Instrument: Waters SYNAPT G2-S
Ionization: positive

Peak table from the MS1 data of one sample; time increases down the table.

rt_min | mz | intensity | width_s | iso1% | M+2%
5.99 | 237.636 | 4.4e2 | 1 | 27 | -
6.00 | 433.237 | 5.4e2 | 2 | - | -
6.01 | 69.034 | 6.2e2 | 7 | - | -
6.03 | 408.225 | 4.2e2 | 2 | - | -
6.04 | 434.235 | 5.4e2 | 1 | - | -
6.06 | 230.055 | 3.9e2 | 1 | - | -
6.11 | 291.138 | 4.6e2 | 5 | - | -
6.11 | 255.170 | 3.6e2 | 1 | - | -
6.13 | 148.012 | 6.3e2 | 3 | - | -
6.17 | 268.162 | 3.6e2 | 5 | - | -
6.17 | 408.214 | 4.0e2 | 4 | - | -
6.18 | 230.055 | 4.1e2 | 2 | 27 | -
6.19 | 231.636 | 5.2e2 | 2 | 39 | -
6.19 | 477.263 | 3.9e2 | 6 | - | -
6.22 | 291.137 | 4.4e2 | 3 | - | -
6.22 | 266.106 | 4.0e2 | 5 | - | -
6.24 | 408.216 | 5.3e2 | 3 | - | -
6.24 | 254.165 | 4.1e2 | 3 | - | -
6.26 | 463.246 | 3.6e2 | 2 | - | -
6.26 | 230.052 | 5.0e2 | 3 | - | -
6.27 | 434.232 | 4.0e2 | 2 | - | -
6.27 | 268.162 | 3.8e2 | 1 | - | -
6.28 | 432.252 | 5.6e2 | 3 | 20 | -
6.28 | 477.263 | 4.5e2 | 4 | 46 | -
6.30 | 433.237 | 6.3e2 | 2 | - | -
6.31 | 463.249 | 3.5e2 | 1 | - | -
6.32 | 231.636 | 6.2e2 | 3 | - | -
6.32 | 268.162 | 3.7e2 | 2 | - | -
6.34 | 254.163 | 4.4e2 | 2 | - | -
6.34 | 262.162 | 4.3e2 | 6 | - | -
6.35 | 231.638 | 4.7e2 | 3 | - | -
6.38 | 352.198 | 5.9e2 | 5 | 24 | -
6.41 | 291.138 | 4.9e2 | 2 | - | -
6.41 | 434.238 | 4.4e2 | 2 | - | -
6.44 | 262.161 | 4.5e2 | 1 | - | -
6.45 | 230.055 | 4.4e2 | 1 | - | -
6.45 | 187.145 | 3.5e2 | 3 | - | -
6.46 | 69.034 | 6.6e2 | 11 | - | -
6.47 | 266.108 | 4.2e2 | 3 | - | -
6.48 | 148.015 | 4.5e2 | 1 | - | -
6.48 | 254.165 | 3.6e2 | 3 | - | -
6.48 | 434.235 | 3.6e2 | 4 | - | -
6.49 | 158.998 | 4.3e2 | 1 | - | -
6.49 | 148.012 | 5.0e2 | 2 | - | -
6.49 | 408.215 | 5.5e2 | 2 | - | -
6.49 | 463.250 | 3.6e2 | 2 | - | -
6.51 | 352.195 | 4.4e2 | 3 | - | -
6.51 | 463.247 | 3.8e2 | 10 | - | -
6.51 | 409.220 | 3.9e2 | 8 | - | -
6.51 | 213.162 | 3.7e2 | 2 | - | -
6.51 | 279.094 | 4.5e2 | 1 | - | -
6.52 | 230.055 | 3.5e2 | 3 | - | -
6.55 | 477.262 | 4.8e2 | 1 | - | -
6.55 | 291.140 | 5.1e2 | 1 | - | -
6.57 | 449.232 | 3.7e2 | 3 | - | -
6.60 | 140.003 | 4.0e2 | 9 | - | -
6.60 | 230.052 | 5.9e2 | 3 | - | -
6.62 | 254.163 | 5.4e2 | 1 | 16 | -
6.63 | 161.028 | 6.9e2 | 2 | - | -
6.63 | 148.013 | 5.4e2 | 12 | - | -
6.67 | 262.162 | 4.3e2 | 4 | - | -
6.67 | 409.221 | 4.9e2 | 1 | - | -
6.69 | 140.003 | 5.3e2 | 1 | - | -
6.69 | 355.130 | 4.2e2 | 7 | - | -
6.69 | 256.965 | 3.7e2 | 2 | - | -
6.69 | 254.165 | 4.7e2 | 2 | - | -
6.70 | 434.234 | 5.0e2 | 1 | - | -
6.70 | 268.163 | 4.2e2 | 1 | - | -
6.71 | 434.232 | 4.4e2 | 2 | - | -
6.74 | 434.238 | 4.3e2 | 3 | - | -
6.75 | 266.106 | 4.2e2 | 7 | - | -
6.76 | 434.230 | 3.5e2 | 2 | - | -
6.76 | 231.638 | 6.5e2 | 2 | - | -
6.77 | 148.014 | 4.6e2 | 1 | - | -
6.77 | 254.167 | 3.7e2 | 2 | - | -
6.77 | 256.965 | 3.6e2 | 2 | - | -
6.78 | 148.011 | 4.1e2 | 3 | - | -
6.83 | 409.220 | 3.7e2 | 1 | - | -
6.83 | 279.097 | 3.5e2 | 4 | - | -
6.83 | 393.206 | 5.0e2 | 4 | - | -
6.84 | 408.226 | 4.2e2 | 2 | - | -
6.84 | 268.163 | 3.9e2 | 6 | - | -
6.86 | 433.231 | 3.5e2 | 2 | - | -
6.86 | 477.267 | 6.4e2 | 3 | - | -
6.87 | 434.235 | 4.7e2 | 3 | - | -
6.87 | 355.131 | 5.0e2 | 2 | - | -
6.87 | 463.248 | 4.5e2 | 3 | - | -
6.89 | 449.238 | 3.9e2 | 2 | - | -
6.90 | 434.239 | 6.0e2 | 2 | - | -
6.90 | 262.161 | 4.7e2 | 1 | - | -
6.90 | 449.232 | 4.5e2 | 3 | - | -
6.91 | 148.010 | 3.9e2 | 2 | - | -
6.95 | 148.013 | 6.8e2 | 11 | - | -
6.95 | 433.232 | 5.1e2 | 1 | - | -
6.95 | 393.206 | 5.1e2 | 1 | - | -
6.95 | 256.965 | 4.1e2 | 1 | - | -
6.95 | 279.095 | 3.6e2 | 1 | - | -
6.95 | 353.192 | 3.5e2 | 1 | - | -
6.97 | 409.220 | 5.2e2 | 1 | - | -
6.99 | 266.107 | 4.1e2 | 2 | - | -
6.99 | 254.165 | 4.2e2 | 5 | 32 | -
6.99 | 306.137 | 3.5e2 | 8 | - | -
7.00 | 262.161 | 5.2e2 | 5 | - | -
7.00 | 408.213 | 4.0e2 | 1 | - | -
7.05 | 232.137 | 4.5e2 | 3 | - | -
7.05 | 148.012 | 4.3e2 | 6 | - | -
7.05 | 463.253 | 4.1e2 | 1 | - | -
7.05 | 449.228 | 4.0e2 | 1 | 37 | -
7.05 | 230.052 | 5.3e2 | 6 | 19 | -
7.05 | 268.161 | 4.9e2 | 2 | - | -
7.07 | 463.248 | 6.2e2 | 3 | - | -
7.08 | 478.266 | 3.8e2 | 2 | - | -
7.08 | 434.238 | 5.1e2 | 6 | - | -
7.09 | 268.160 | 4.6e2 | 2 | - | -
7.09 | 158.997 | 5.0e2 | 1 | - | -
7.09 | 213.160 | 4.7e2 | 2 | - | -
7.11 | 149.009 | 3.4e2 | 2 | - | -
7.14 | 450.235 | 4.0e2 | 1 | 36 | -
7.15 | 231.636 | 6.4e2 | 3 | - | -
7.15 | 268.162 | 5.9e2 | 2 | 45 | -
7.15 | 254.163 | 5.2e2 | 2 | - | -
7.15 | 260.164 | 3.7e2 | 3 | - | -
7.16 | 352.194 | 4.5e2 | 2 | - | -
7.19 | 140.003 | 5.3e2 | 1 | - | -
7.20 | 255.172 | 3.9e2 | 4 | - | -
7.20 | 210.113 | 4.6e2 | 1 | - | -
7.21 | 463.247 | 6.8e2 | 14 | - | -
7.21 | 148.011 | 3.7e2 | 1 | - | -
7.22 | 213.164 | 4.4e2 | 1 | - | -
7.22 | 271.204 | 4.0e2 | 1 | - | -
7.22 | 268.105 | 3.5e2 | 5 | - | -
7.23 | 463.253 | 3.5e2 | 2 | - | -
7.26 | 448.247 | 4.4e2 | 4 | - | -
7.27 | 256.965 | 5.7e2 | 6 | - | -
7.27 | 279.094 | 3.7e2 | 4 | - | -
7.28 | 254.164 | 4.9e2 | 4 | - | -
7.29 | 355.134 | 4.4e2 | 1 | - | -
7.29 | 238.137 | 4.2e2 | 1 | - | -
7.29 | 434.235 | 5.1e2 | 7 | - | -
7.29 | 306.136 | 3.5e2 | 2 | - | -
7.30 | 266.106 | 5.4e2 | 7 | - | -
7.30 | 393.205 | 3.7e2 | 3 | - | -
7.32 | 352.202 | 3.9e2 | 3 | - | -
7.33 | 408.214 | 4.5e2 | 1 | - | -
7.33 | 352.194 | 4.5e2 | 1 | - | -
7.34 | 409.221 | 3.4e2 | 3 | - | -
7.35 | 353.198 | 3.4e2 | 2 | - | -
7.36 | 213.162 | 3.8e2 | 2 | - | -
7.37 | 433.233 | 6.4e2 | 1 | - | -
7.37 | 393.206 | 4.6e2 | 2 | - | -
7.38 | 257.186 | 4.0e2 | 1 | - | -
7.39 | 279.094 | 3.5e2 | 2 | - | -
7.39 | 254.165 | 6.9e2 | 2 | - | -
7.40 | 449.237 | 4.2e2 | 1 | - | -
7.40 | 262.162 | 5.3e2 | 2 | - | -
7.40 | 349.179 | 3.8e2 | 3 | - | -
7.40 | 433.257 | 4.0e2 | 1 | - | -
7.40 | 489.273 | 3.5e2 | 2 | - | -
7.41 | 493.261 | 3.6e2 | 2 | - | -
7.41 | 237.636 | 6.3e2 | 1 | 29 | -
7.41 | 291.138 | 6.4e2 | 6 | - | -
7.42 | 435.234 | 3.8e2 | 1 | - | -
7.42 | 230.055 | 3.8e2 | 2 | - | -
7.42 | 268.160 | 3.8e2 | 5 | - | -
7.43 | 355.130 | 6.1e2 | 6 | - | -
7.43 | 254.167 | 5.7e2 | 2 | - | -
7.43 | 393.210 | 3.7e2 | 5 | - | -
7.43 | 266.106 | 5.2e2 | 6 | - | -
7.44 | 448.247 | 3.8e2 | 2 | - | -
7.44 | 256.966 | 5.2e2 | 2 | - | -
7.45 | 305.039 | 4.2e2 | 3 | 19 | -
7.45 | 210.110 | 5.8e2 | 5 | - | -
7.45 | 260.164 | 4.5e2 | 3 | - | -
7.50 | 230.055 | 3.4e2 | 4 | - | -
7.52 | 255.172 | 4.2e2 | 5 | - | -
7.53 | 279.093 | 3.8e2 | 7 | - | -
7.54 | 434.242 | 4.2e2 | 2 | - | -
7.54 | 305.036 | 4.8e2 | 1 | - | -
7.54 | 279.096 | 3.5e2 | 3 | - | -
7.56 | 170.128 | 3.7e2 | 1 | - | -
7.57 | 266.108 | 4.9e2 | 1 | - | -
7.58 | 449.232 | 6.0e2 | 6 | 37 | -
7.58 | 213.161 | 4.9e2 | 9 | - | -
7.63 | 463.251 | 5.5e2 | 1 | - | -
7.65 | 260.165 | 4.0e2 | 2 | - | -
7.65 | 158.997 | 4.8e2 | 2 | - | -
7.66 | 493.256 | 3.5e2 | 5 | - | -
7.66 | 148.013 | 6.0e2 | 9 | - | -
7.66 | 266.108 | 3.6e2 | 1 | - | -
7.67 | 433.257 | 4.4e2 | 3 | 36 | -
7.67 | 256.963 | 3.9e2 | 5 | - | -
7.71 | 237.633 | 6.2e2 | 3 | - | -
7.72 | 352.194 | 4.5e2 | 1 | - | -
7.73 | 268.163 | 4.8e2 | 5 | - | -
7.74 | 409.224 | 4.3e2 | 1 | - | -
7.74 | 448.248 | 3.6e2 | 4 | - | -
7.74 | 213.159 | 4.0e2 | 3 | - | -
7.74 | 260.165 | 3.6e2 | 6 | 40 | -
7.76 | 291.138 | 6.8e2 | 8 | - | -
7.78 | 268.162 | 5.5e2 | 1 | - | -
7.78 | 254.166 | 4.5e2 | 1 | - | -
7.79 | 479.243 | 4.4e2 | 2 | - | -
7.79 | 305.037 | 3.5e2 | 2 | - | -
7.79 | 408.228 | 6.0e2 | 3 | - | -
7.79 | 448.250 | 5.1e2 | 2 | - | -
7.80 | 355.131 | 5.8e2 | 8 | - | -
7.81 | 230.053 | 5.2e2 | 14 | - | -
7.81 | 256.965 | 4.2e2 | 3 | - | -
7.81 | 418.234 | 3.6e2 | 2 | - | -
7.81 | 409.221 | 4.3e2 | 2 | - | -
7.82 | 262.163 | 6.1e2 | 3 | - | -
7.83 | 254.666 | 4.4e2 | 1 | - | -
7.84 | 451.247 | 4.1e2 | 1 | - | -
7.84 | 268.162 | 6.0e2 | 7 | - | -
7.84 | 148.015 | 3.8e2 | 3 | - | -
7.86 | 381.287 | 3.6e2 | 1 | - | -
7.86 | 489.275 | 3.6e2 | 3 | - | -
7.86 | 493.258 | 3.9e2 | 5 | - | -
7.88 | 255.171 | 3.6e2 | 4 | - | -
7.89 | 408.226 | 6.3e2 | 2 | - | -
7.89 | 448.243 | 3.6e2 | 1 | - | -
7.89 | 245.016 | 4.6e2 | 1 | - | -
7.93 | 448.249 | 4.3e2 | 4 | - | -
7.93 | 279.093 | 3.6e2 | 3 | - | -
7.93 | 434.240 | 6.3e2 | 2 | - | -
7.93 | 478.266 | 4.8e2 | 3 | - | -
7.93 | 433.256 | 3.9e2 | 3 | - | -
7.93 | 306.137 | 3.8e2 | 7 | - | -
7.94 | 418.238 | 4.1e2 | 6 | 43 | -
7.95 | 268.163 | 5.4e2 | 2 | - | -
7.96 | 257.187 | 4.6e2 | 1 | - | -
7.96 | 305.037 | 3.5e2 | 8 | - | -
7.96 | 230.054 | 4.5e2 | 6 | - | -
7.96 | 478.261 | 4.3e2 | 2 | - | -
7.96 | 409.224 | 3.5e2 | 2 | - | -
7.96 | 423.253 | 3.5e2 | 1 | - | -
7.97 | 148.015 | 4.3e2 | 1 | - | -
7.98 | 333.149 | 3.5e2 | 2 | - | -
7.98 | 355.131 | 4.9e2 | 9 | - | -
7.99 | 268.165 | 4.0e2 | 2 | - | -
8.01 | 260.164 | 4.6e2 | 3 | - | -
8.01 | 254.163 | 4.2e2 | 4 | - | -
8.01 | 448.250 | 4.3e2 | 5 | - | -
8.01 | 245.017 | 3.8e2 | 1 | - | -
8.01 | 433.259 | 5.1e2 | 5 | 21 | -
8.02 | 409.219 | 4.1e2 | 5 | - | -
8.02 | 158.998 | 4.7e2 | 2 | - | -
8.03 | 493.260 | 4.1e2 | 4 | - | -
8.03 | 349.181 | 4.1e2 | 4 | - | -
8.04 | 260.164 | 5.6e2 | 2 | - | -
8.04 | 230.053 | 5.6e2 | 3 | - | -
8.06 | 232.137 | 4.4e2 | 1 | - | -
8.06 | 158.997 | 4.0e2 | 10 | - | -
8.06 | 353.194 | 3.7e2 | 2 | - | -
8.07 | 230.056 | 4.4e2 | 2 | - | -
8.07 | 148.017 | 3.9e2 | 2 | - | -
8.07 | 254.165 | 5.4e2 | 2 | - | -
8.07 | 433.256 | 4.4e2 | 3 | - | -
8.07 | 213.163 | 4.1e2 | 2 | - | -
8.07 | 268.162 | 5.1e2 | 1 | - | -
8.08 | 140.003 | 5.6e2 | 15 | - | -
8.08 | 451.253 | 3.6e2 | 2 | - | -
8.09 | 449.234 | 6.0e2 | 3 | - | -
8.11 | 418.236 | 4.5e2 | 11 | - | -
8.12 | 448.247 | 5.5e2 | 4 | - | -
8.12 | 238.137 | 3.5e2 | 5 | - | -
8.15 | 448.253 | 4.2e2 | 3 | - | -
8.18 | 489.277 | 5.0e2 | 1 | - | -
8.18 | 478.263 | 4.8e2 | 10 | - | -
8.19 | 418.242 | 4.4e2 | 2 | - | -
8.20 | 148.013 | 6.6e2 | 5 | - | -
8.20 | 479.241 | 4.5e2 | 1 | - | -
8.20 | 255.170 | 4.7e2 | 4 | - | -
8.21 | 257.186 | 3.6e2 | 3 | - | -
8.22 | 149.008 | 4.6e2 | 2 | - | -
8.23 | 305.037 | 4.3e2 | 12 | - | -
8.23 | 489.268 | 3.6e2 | 3 | - | -
8.23 | 230.055 | 3.4e2 | 2 | - | -
8.24 | 448.249 | 4.7e2 | 5 | 38 | -
8.24 | 523.316 | 4.2e2 | 3 | - | -
8.25 | 254.166 | 6.2e2 | 5 | - | -
8.25 | 434.230 | 6.2e2 | 3 | - | -
8.25 | 260.165 | 6.0e2 | 1 | - | -
8.25 | 306.137 | 4.0e2 | 4 | - | -
8.25 | 238.138 | 4.3e2 | 3 | - | -
8.25 | 210.110 | 3.9e2 | 2 | - | -
8.25 | 266.106 | 3.6e2 | 4 | - | -
8.26 | 418.239 | 6.2e2 | 1 | - | -
8.27 | 158.998 | 3.4e2 | 3 | - | -
8.28 | 393.203 | 4.2e2 | 2 | - | -
8.28 | 535.316 | 4.8e2 | 5 | - | -
8.28 | 262.162 | 6.7e2 | 6 | - | -
8.29 | 148.014 | 5.2e2 | 3 | - | -
8.29 | 231.051 | 3.8e2 | 2 | - | -
8.29 | 255.170 | 3.7e2 | 2 | - | -
8.30 | 435.235 | 4.1e2 | 2 | - | -
8.30 | 257.187 | 3.5e2 | 11 | - | -
8.30 | 423.253 | 3.5e2 | 2 | - | -
8.30 | 451.249 | 3.5e2 | 2 | - | -
8.32 | 408.216 | 6.1e2 | 2 | - | -
8.32 | 306.137 | 4.6e2 | 2 | - | -
8.32 | 305.037 | 3.7e2 | 2 | - | -
8.38 | 148.012 | 5.5e2 | 5 | - | -
8.38 | 435.240 | 3.7e2 | 9 | - | -
8.38 | 451.247 | 3.6e2 | 4 | - | -
8.40 | 230.053 | 5.4e2 | 3 | - | -
8.40 | 393.208 | 4.0e2 | 1 | - | -
8.41 | 479.241 | 4.2e2 | 1 | - | -
8.41 | 148.015 | 6.6e2 | 3 | - | -
8.42 | 271.201 | 3.6e2 | 4 | - | -
8.43 | 254.167 | 5.6e2 | 2 | 24 | -
8.43 | 238.137 | 4.5e2 | 2 | - | -
8.43 | 418.239 | 4.8e2 | 4 | - | -
8.44 | 489.275 | 4.7e2 | 4 | - | -
8.45 | 140.003 | 6.8e2 | 1 | - | -
8.45 | 523.319 | 4.7e2 | 3 | 42 | -
8.45 | 210.112 | 4.0e2 | 3 | - | -
8.45 | 333.151 | 3.5e2 | 2 | - | -
8.46 | 262.663 | 4.7e2 | 2 | - | -
8.46 | 266.107 | 3.7e2 | 2 | - | -
8.46 | 148.013 | 7.0e2 | 11 | - | -
8.46 | 418.237 | 5.9e2 | 4 | - | -
8.46 | 409.225 | 4.5e2 | 1 | - | -
8.48 | 493.259 | 5.6e2 | 9 | - | -
8.48 | 473.059 | 3.4e2 | 4 | - | -
8.49 | 433.257 | 4.3e2 | 3 | - | -
8.49 | 393.207 | 4.6e2 | 7 | - | -
8.50 | 423.220 | 3.4e2 | 3 | - | -
8.51 | 535.316 | 4.0e2 | 2 | - | -
8.53 | 423.254 | 4.4e2 | 4 | - | -
8.53 | 464.250 | 3.5e2 | 13 | - | -
8.54 | 268.162 | 6.0e2 | 7 | - | -
8.54 | 232.138 | 3.5e2 | 5 | - | -
8.55 | 260.165 | 5.4e2 | 4 | - | -
8.55 | 254.162 | 3.6e2 | 5 | - | -
8.56 | 303.069 | 4.0e2 | 2 | - | -
8.56 | 256.965 | 3.6e2 | 7 | - | -
8.60 | 493.256 | 5.0e2 | 3 | - | -
8.60 | 479.240 | 4.0e2 | 3 | - | -
8.61 | 433.258 | 3.7e2 | 1 | - | -
8.61 | 435.235 | 4.7e2 | 2 | - | -
8.62 | 479.245 | 3.8e2 | 2 | - | -
8.62 | 230.054 | 7.0e2 | 1 | - | -
8.62 | 478.259 | 4.9e2 | 2 | - | -
8.62 | 232.137 | 4.1e2 | 2 | - | -
8.63 | 306.138 | 4.0e2 | 14 | - | -
8.63 | 409.221 | 4.3e2 | 3 | - | -
8.64 | 493.261 | 5.4e2 | 2 | - | -
8.64 | 393.205 | 4.9e2 | 1 | - | -
8.64 | 451.247 | 3.5e2 | 6 | - | -
8.65 | 489.274 | 5.2e2 | 2 | - | -
8.65 | 434.245 | 3.5e2 | 1 | - | -
8.65 | 381.286 | 3.6e2 | 1 | - | -
8.65 | 305.038 | 3.8e2 | 5 | - | -
8.66 | 260.166 | 6.0e2 | 1 | - | -
8.66 | 433.260 | 5.3e2 | 4 | - | -
8.66 | 254.667 | 4.0e2 | 2 | - | -
8.68 | 408.214 | 5.4e2 | 2 | - | -
8.68 | 260.163 | 3.9e2 | 1 | - | -
8.69 | 464.252 | 3.8e2 | 2 | - | -
8.69 | 523.317 | 3.8e2 | 10 | - | -
8.69 | 393.205 | 5.1e2 | 3 | - | -
8.69 | 409.224 | 3.5e2 | 2 | - | -
8.70 | 408.226 | 6.2e2 | 2 | - | -
8.70 | 271.203 | 3.7e2 | 5 | - | -
8.70 | 149.008 | 3.5e2 | 4 | - | -
8.71 | 140.003 | 4.4e2 | 6 | - | -
8.72 | 213.161 | 5.2e2 | 5 | - | -
8.72 | 464.250 | 5.1e2 | 2 | - | -
8.73 | 255.170 | 4.5e2 | 5 | - | -
8.73 | 535.320 | 3.6e2 | 2 | - | -
8.74 | 535.316 | 4.2e2 | 3 | - | -
8.75 | 315.138 | 3.8e2 | 1 | - | -
8.76 | 479.246 | 4.2e2 | 2 | - | -
8.76 | 349.179 | 4.5e2 | 7 | - | -
8.77 | 418.238 | 6.5e2 | 4 | - | -
8.77 | 306.138 | 4.8e2 | 1 | - | -
8.79 | 435.239 | 4.2e2 | 5 | - | -
8.79 | 478.259 | 3.7e2 | 4 | - | -
8.82 | 140.003 | 4.8e2 | 10 | - | -
8.82 | 479.246 | 3.8e2 | 3 | - | -
8.82 | 260.159 | 3.6e2 | 4 | - | -
8.82 | 260.164 | 5.6e2 | 5 | - | -
8.82 | 306.139 | 3.4e2 | 3 | - | -
8.82 | 388.180 | 3.4e2 | 3 | - | -
8.83 | 450.235 | 3.6e2 | 8 | - | -
8.83 | 279.095 | 4.0e2 | 7 | - | -
8.85 | 434.229 | 5.3e2 | 2 | - | -
8.86 | 148.015 | 4.1e2 | 5 | - | -
8.86 | 489.273 | 6.0e2 | 3 | - | -
8.86 | 245.016 | 3.6e2 | 6 | - | -
8.87 | 479.241 | 3.5e2 | 7 | - | -
8.87 | 535.320 | 4.3e2 | 2 | - | -
8.88 | 409.220 | 4.2e2 | 2 | - | -
8.89 | 268.164 | 4.1e2 | 3 | - | -
8.89 | 409.226 | 4.1e2 | 2 | - | -
8.89 | 298.109 | 4.0e2 | 3 | - | -
8.90 | 306.137 | 4.3e2 | 6 | - | -
8.90 | 433.261 | 3.8e2 | 1 | - | -
8.91 | 230.051 | 5.5e2 | 3 | - | -
